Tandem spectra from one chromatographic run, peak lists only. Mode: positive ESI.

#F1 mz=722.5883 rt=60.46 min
++++ (> 70 %):
184.071
++ (10–30 %):
185.074 186.075

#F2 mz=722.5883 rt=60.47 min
++++ (> 70 %):
184.102 577.729 599.655
+++ (30–70 %):
185.005
++ (10–30 %):
622.363 678.907 689.473 704.641
+ (≤ 10 %):
530.240 677.779

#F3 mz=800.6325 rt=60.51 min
++++ (> 70 %):
183.992
+++ (30–70 %):
185.007
++ (10–30 %):
757.616
+ (≤ 10 %):
659.671 741.685

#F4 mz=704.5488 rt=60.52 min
++++ (> 70 %):
313.270
++ (10–30 %):
184.071 392.288
+ (≤ 10 %):
257.244 294.312 341.301

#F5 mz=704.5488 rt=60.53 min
++++ (> 70 %):
392.317
++ (10–30 %):
313.240 364.265 686.580
+ (≤ 10 %):
184.020

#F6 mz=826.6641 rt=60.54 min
++++ (> 70 %):
183.983
+++ (30–70 %):
767.484
++ (10–30 %):
185.083 641.741 685.597 826.675
+ (≤ 10 %):
186.133 783.662 808.704

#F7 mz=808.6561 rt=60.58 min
++++ (> 70 %):
264.265
++ (10–30 %):
184.071 252.266 282.276 628.595
+ (≤ 10 %):
630.610

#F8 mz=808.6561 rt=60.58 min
++++ (> 70 %):
628.658
+++ (30–70 %):
646.636
++ (10–30 %):
630.646
+ (≤ 10 %):
616.671

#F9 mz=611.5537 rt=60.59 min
++++ (> 70 %):
95.084
+++ (30–70 %):
97.100 109.100 123.115 131.069 239.234
++ (10–30 %):
111.116 137.131 149.079 356.066

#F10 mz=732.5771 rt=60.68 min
++++ (> 70 %):
184.071
++ (10–30 %):
367.317 368.320 369.323
+ (≤ 10 %):
340.289

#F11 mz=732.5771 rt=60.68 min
++++ (> 70 %):
183.971
++ (10–30 %):
365.446
+ (≤ 10 %):
205.220 305.272 366.202 508.457 563.606 635.749 669.805 691.799

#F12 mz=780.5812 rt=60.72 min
++++ (> 70 %):
389.300
++ (10–30 %):
294.312 392.287
+ (≤ 10 %):
93.069 95.084 121.100

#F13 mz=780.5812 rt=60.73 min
++++ (> 70 %):
392.302
+++ (30–70 %):
389.308
++ (10–30 %):
762.621
+ (≤ 10 %):
392.959

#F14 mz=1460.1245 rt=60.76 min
++++ (> 70 %):
730.580
++ (10–30 %):
364.325 392.168 589.576 952.853 980.871
+ (≤ 10 %):
367.387 490.493 1400.287 1442.176

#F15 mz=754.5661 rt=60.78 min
++++ (> 70 %):
363.285
+++ (30–70 %):
392.287
++ (10–30 %):
95.084 121.100 205.192 271.239 294.312 391.316
+ (≤ 10 %):
93.069 135.115

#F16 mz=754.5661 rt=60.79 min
++++ (> 70 %):
392.294
+++ (30–70 %):
710.545
++ (10–30 %):
363.276 711.577 736.618
+ (≤ 10 %):
364.241 613.597

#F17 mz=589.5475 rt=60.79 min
++++ (> 70 %):
95.084 279.265 307.295
+++ (30–70 %):
93.069 97.064 97.100 107.084 109.100 121.100 135.115

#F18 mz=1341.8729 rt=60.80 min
++++ (> 70 %):
1323.937
++ (10–30 %):
814.804 820.588 958.959 1119.883 1138.811 1161.873 1217.723 1286.864
+ (≤ 10 %):
976.813

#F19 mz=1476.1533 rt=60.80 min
++++ (> 70 %):
605.663
+++ (30–70 %):
730.668 746.659
++ (10–30 %):
604.696 744.708 758.771 772.800 773.727 955.750 968.883

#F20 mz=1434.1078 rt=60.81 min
++++ (> 70 %):
704.582 730.629
+++ (30–70 %):
392.212 980.943
++ (10–30 %):
364.262 367.302 563.582 589.684 926.925
+ (≤ 10 %):
955.000

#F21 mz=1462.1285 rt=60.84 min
++++ (> 70 %):
731.582
+++ (30–70 %):
392.245 730.514 732.562
++ (10–30 %):
364.314 393.272 589.673 953.596 981.964 982.998

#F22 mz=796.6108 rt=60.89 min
++++ (> 70 %):
737.594
+++ (30–70 %):
184.012
++ (10–30 %):
616.761
+ (≤ 10 %):
528.726 634.691 779.839

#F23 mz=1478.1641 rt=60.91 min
++++ (> 70 %):
706.722 746.658 772.529
+++ (30–70 %):
718.759 732.632 748.670 760.550 774.802 786.817
++ (10–30 %):
955.842

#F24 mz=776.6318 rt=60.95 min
++++ (> 70 %):
184.071
++ (10–30 %):
185.075 186.075
+ (≤ 10 %):
124.998

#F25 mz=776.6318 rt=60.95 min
++++ (> 70 %):
183.985
++ (10–30 %):
184.967 186.000

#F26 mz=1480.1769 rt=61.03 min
++++ (> 70 %):
734.725 748.776
+++ (30–70 %):
720.712 732.678 746.603 760.756 762.733 774.809 1421.237
++ (10–30 %):
706.494

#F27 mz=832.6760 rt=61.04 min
++++ (> 70 %):
446.423 773.692
+++ (30–70 %):
184.025 447.402 483.742 490.587 581.340 591.773 691.626 814.792

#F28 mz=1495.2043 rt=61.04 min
++++ (> 70 %):
748.684
+++ (30–70 %):
749.688
++ (10–30 %):
746.662 747.663 762.724
+ (≤ 10 %):
761.697 763.749 931.794

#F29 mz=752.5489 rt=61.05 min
++++ (> 70 %):
184.071
+++ (30–70 %):
185.075 186.075
++ (10–30 %):
120.965 164.006 307.296
+ (≤ 10 %):
95.085 121.100 124.999 135.115

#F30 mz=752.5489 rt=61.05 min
++++ (> 70 %):
709.534
++ (10–30 %):
183.968 414.258
+ (≤ 10 %):
184.994 186.041 629.659

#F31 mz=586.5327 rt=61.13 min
++++ (> 70 %):
512.399
++ (10–30 %):
313.083 336.102 521.589

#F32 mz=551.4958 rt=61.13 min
++++ (> 70 %):
551.496
+++ (30–70 %):
95.084 109.100
++ (10–30 %):
97.100 123.115 239.234
+ (≤ 10 %):
111.115 137.131 151.146 221.223

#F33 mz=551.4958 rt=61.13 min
++++ (> 70 %):
495.293
+++ (30–70 %):
239.152
+ (≤ 10 %):
496.309

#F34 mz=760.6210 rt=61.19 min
++++ (> 70 %):
184.128
+ (≤ 10 %):
677.257 731.367 742.751

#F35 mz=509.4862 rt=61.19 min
++++ (> 70 %):
509.486
+++ (30–70 %):
95.084 109.100 211.202
++ (10–30 %):
97.100 104.106 111.116 123.115 137.131 269.244

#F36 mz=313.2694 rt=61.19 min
++++ (> 70 %):
313.270
++ (10–30 %):
95.085 257.245
+ (≤ 10 %):
97.100 103.074 109.100 111.116 123.116 137.131 239.234

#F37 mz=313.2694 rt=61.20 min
++++ (> 70 %):
257.225
+++ (30–70 %):
239.183
++ (10–30 %):
109.121 123.123
+ (≤ 10 %):
125.023 137.118 151.196 165.174

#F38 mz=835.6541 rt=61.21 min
++++ (> 70 %):
652.592
+++ (30–70 %):
776.583
++ (10–30 %):
146.980

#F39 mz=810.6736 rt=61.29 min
++++ (> 70 %):
630.675
+++ (30–70 %):
648.672
++ (10–30 %):
628.802 629.755 647.694 751.486
+ (≤ 10 %):
618.683 627.654 632.748 646.787

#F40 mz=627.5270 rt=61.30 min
++++ (> 70 %):
311.233
+++ (30–70 %):
293.223 627.526
++ (10–30 %):
213.161 227.176 269.223 283.239 385.269
+ (≤ 10 %):
199.146 329.244

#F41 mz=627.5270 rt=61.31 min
++++ (> 70 %):
311.214
+++ (30–70 %):
341.301 385.368 609.672
++ (10–30 %):
262.223 269.298 293.198 339.410 387.294 535.543

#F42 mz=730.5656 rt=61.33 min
++++ (> 70 %):
339.285
++ (10–30 %):
367.316 392.288
+ (≤ 10 %):
294.312

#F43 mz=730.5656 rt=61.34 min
++++ (> 70 %):
392.294
++ (10–30 %):
339.366 364.275 712.624
+ (≤ 10 %):
367.367

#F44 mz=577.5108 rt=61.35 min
++++ (> 70 %):
95.084 577.511
+++ (30–70 %):
97.100 109.100 135.115
++ (10–30 %):
111.116 121.100 123.115 149.131 265.249

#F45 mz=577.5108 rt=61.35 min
++++ (> 70 %):
265.303
+++ (30–70 %):
247.272
++ (10–30 %):
236.188 236.838 298.060 313.280 322.359 454.436 503.464 553.031

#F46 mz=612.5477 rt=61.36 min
++++ (> 70 %):
264.265 265.269
+ (≤ 10 %):
339.282

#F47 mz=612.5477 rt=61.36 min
++++ (> 70 %):
264.242 265.195
++ (10–30 %):
313.336 340.343 578.640 596.627
+ (≤ 10 %):
248.243 331.274 357.204 597.289

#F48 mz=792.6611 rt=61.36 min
++++ (> 70 %):
264.265
++ (10–30 %):
252.266 282.276

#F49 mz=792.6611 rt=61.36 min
++++ (> 70 %):
612.650
+++ (30–70 %):
264.241 630.657
++ (10–30 %):
614.674
+ (≤ 10 %):
600.691

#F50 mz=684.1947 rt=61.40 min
++++ (> 70 %):
341.014 359.024
+++ (30–70 %):
149.043 221.082 225.040 355.066
++ (10–30 %):
239.092 281.048 285.007 429.084

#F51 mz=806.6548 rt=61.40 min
++++ (> 70 %):
361.269
+++ (30–70 %):
184.070 348.358 446.333
++ (10–30 %):
91.053 95.085 119.084 129.053 133.099 203.177

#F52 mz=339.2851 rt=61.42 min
++++ (> 70 %):
339.285
++ (10–30 %):
95.085 97.100 109.100 121.100 135.115
+ (≤ 10 %):
111.116 149.131 247.239 265.249

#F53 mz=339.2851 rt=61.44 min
++++ (> 70 %):
265.300
++ (10–30 %):
109.141 121.128 135.106 149.150
+ (≤ 10 %):
80.980 123.091 143.070 177.171 266.264

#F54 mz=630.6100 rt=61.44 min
++++ (> 70 %):
264.265
++ (10–30 %):
252.266 282.276
+ (≤ 10 %):
612.600 630.611

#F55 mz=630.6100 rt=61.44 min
++++ (> 70 %):
612.740
+++ (30–70 %):
264.243
++ (10–30 %):
282.330 600.739
+ (≤ 10 %):
408.653 613.514

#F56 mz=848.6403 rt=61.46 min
++++ (> 70 %):
183.988
++ (10–30 %):
789.655
+ (≤ 10 %):
707.519 817.664 830.526

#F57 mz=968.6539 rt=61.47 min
++++ (> 70 %):
626.748 644.739
+++ (30–70 %):
264.182
++ (10–30 %):
278.295 628.791 645.928 806.916
+ (≤ 10 %):
490.522 712.769 921.657

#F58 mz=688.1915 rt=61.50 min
++++ (> 70 %):
343.012 361.022
+++ (30–70 %):
149.043 221.081 357.064 359.026 360.024 362.022 363.020
++ (10–30 %):
223.077

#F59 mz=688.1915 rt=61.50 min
++++ (> 70 %):
431.095 433.055
+++ (30–70 %):
432.102
++ (10–30 %):
343.009 357.052 429.110 430.100
+ (≤ 10 %):
343.994 358.043 359.055

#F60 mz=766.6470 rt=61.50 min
++++ (> 70 %):
264.266
++ (10–30 %):
252.266 282.276
+ (≤ 10 %):
588.600

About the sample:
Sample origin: Homo sapiens
MS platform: LTQ Orbitrap Velos
Study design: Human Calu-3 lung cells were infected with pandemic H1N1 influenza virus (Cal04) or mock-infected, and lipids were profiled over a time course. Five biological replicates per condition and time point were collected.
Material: cultured lung cells, lipid extract
Treatment: pandemic H1N1 influenza virus (Cal04)
Method: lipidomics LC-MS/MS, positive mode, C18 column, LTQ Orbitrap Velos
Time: 24 h
Strain: Calu-3
Extract: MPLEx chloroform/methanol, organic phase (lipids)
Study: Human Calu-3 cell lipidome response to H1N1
